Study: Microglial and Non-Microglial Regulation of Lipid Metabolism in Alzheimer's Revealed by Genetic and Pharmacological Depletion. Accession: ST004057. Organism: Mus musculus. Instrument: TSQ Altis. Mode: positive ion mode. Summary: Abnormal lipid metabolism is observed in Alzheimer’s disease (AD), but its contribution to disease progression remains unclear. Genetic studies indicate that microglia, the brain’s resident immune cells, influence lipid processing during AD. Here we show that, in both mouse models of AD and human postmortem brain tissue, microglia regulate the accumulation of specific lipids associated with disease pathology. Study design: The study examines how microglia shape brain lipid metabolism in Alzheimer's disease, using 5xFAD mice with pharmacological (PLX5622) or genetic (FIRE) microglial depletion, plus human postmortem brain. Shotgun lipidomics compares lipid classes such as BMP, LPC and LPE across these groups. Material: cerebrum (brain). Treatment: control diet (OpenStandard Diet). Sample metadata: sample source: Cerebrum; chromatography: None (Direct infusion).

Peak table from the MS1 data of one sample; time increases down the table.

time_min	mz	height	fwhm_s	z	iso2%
5.38	663.3	2.0e5	6	-	-
5.38	641.8	1.9e5	17	-	-
5.40	629.8	3.1e5	10	-	-
5.40	939.5	2.8e5	309	-	-
5.40	923.8	2.6e5	14	-	-
5.40	614.1	1.9e5	21	-	-
5.40	607.7	1.9e5	10	-	-
5.40	636.5	1.8e5	20	-	-
5.40	622.6	1.6e5	3	-	-
5.41	864.9	2.8e5	7	-	-
5.41	639.6	2.6e5	21	-	-
5.41	976.2	2.3e5	14	-	-
5.41	657.0	1.6e5	6	-	-
5.44	890.0	3.1e5	36	-	-
5.44	925.8	3.0e5	15	-	-
5.44	948.7	2.9e5	45	-	-
5.44	992.6	2.8e5	54	-	-
5.44	990.1	2.6e5	12	-	-
5.44	658.5	2.5e5	42	-	-
5.44	994.5	2.5e5	14	-	-
5.44	983.8	2.4e5	5	-	-
5.44	977.9	2.2e5	14	-	-
5.45	619.4	2.3e5	16	-	-
5.45	976.9	2.1e5	6	-	-
5.45	666.2	1.9e5	4	-	-
5.46	988.6	2.8e5	58	-	-
5.46	945.3	2.5e5	6	-	-
5.46	953.8	2.4e5	7	-	-
5.46	930.2	2.4e5	11	-	-
5.46	909.0	2.3e5	18	-	-
5.46	615.9	2.2e5	12	-	-
5.48	874.4	3.1e5	11	-	-
5.48	985.5	2.8e5	31	-	-
5.48	916.3	2.8e5	8	-	-
5.48	920.1	2.5e5	15	-	-
5.48	905.3	2.4e5	6	-	-
5.48	625.9	2.0e5	18	-	-
5.48	609.8	1.8e5	272	-	-
5.49	990.5	2.8e5	30	-	-
5.49	996.6	2.6e5	50	-	-
5.50	677.7	2.7e5	18	-	-
5.50	986.9	2.5e5	4	-	-
5.50	634.0	2.3e5	4	-	-
5.50	663.9	2.2e5	26	-	-
5.50	658.0	2.0e5	6	-	-
5.50	641.1	1.9e5	13	-	-
5.52	935.4	2.8e5	25	-	-
5.52	891.8	2.6e5	7	-	-
5.52	917.9	2.6e5	28	-	-
5.52	983.6	2.5e5	48	-	-
5.53	964.0	2.8e5	22	-	-
5.53	935.1	2.8e5	19	-	-
5.53	968.8	2.5e5	10	-	-
5.53	641.6	2.2e5	14	-	-
5.53	649.1	1.6e5	6	-	-
5.54	997.4	2.6e5	13	-	-
5.54	989.4	2.5e5	12	-	-
5.54	926.8	2.4e5	16	-	-
5.54	636.1	1.9e5	41	-	-
5.54	660.8	1.8e5	8	-	-
5.54	610.9	1.4e5	3	-	-
5.56	967.5	2.8e5	27	-	-
5.57	964.8	3.1e5	6	-	-
5.57	652.5	3.1e5	30	-	-
5.57	647.5	3.0e5	53	-	-
5.57	662.0	2.9e5	15	-	-
5.57	689.8	2.6e5	22	-	-
5.57	649.4	2.5e5	71	-	-
5.57	703.1	2.4e5	12	-	-
5.57	659.9	2.2e5	28	-	-
5.57	666.1	1.5e5	4	-	-
5.58	927.6	3.0e5	51	1	-
5.58	955.6	2.8e5	73	-	-
5.58	931.0	2.8e5	14	-	-
5.58	959.8	2.7e5	18	1	-
5.58	930.0	2.5e5	13	-	-
5.60	940.6	3.1e5	59	-	-
5.60	895.9	2.3e5	5	-	-
5.60	628.5	2.2e5	47	-	-
5.60	627.8	1.5e5	9	-	-
5.61	907.1	2.9e5	6	-	-
5.61	706.1	2.8e5	12	-	-
5.61	938.2	2.8e5	21	-	-
5.61	966.9	2.7e5	28	-	-
5.61	959.1	2.4e5	20	-	-
5.61	963.0	2.3e5	8	-	-
5.61	660.6	2.2e5	32	-	-
5.61	644.9	1.4e5	5	-	-
5.62	627.4	2.8e5	55	-	-
5.62	646.5	2.7e5	43	-	-
5.62	995.9	2.6e5	16	1	-
5.62	953.8	2.6e5	19	-	-
5.62	671.8	2.5e5	5	-	-
5.62	611.3	2.2e5	43	-	-
5.62	715.1	2.1e5	6	-	-
5.62	665.8	2.0e5	42	-	-
5.64	933.7	2.8e5	29	-	-
5.64	989.7	2.8e5	40	-	-
5.64	918.3	2.8e5	7	-	-
5.64	937.3	2.6e5	10	-	-
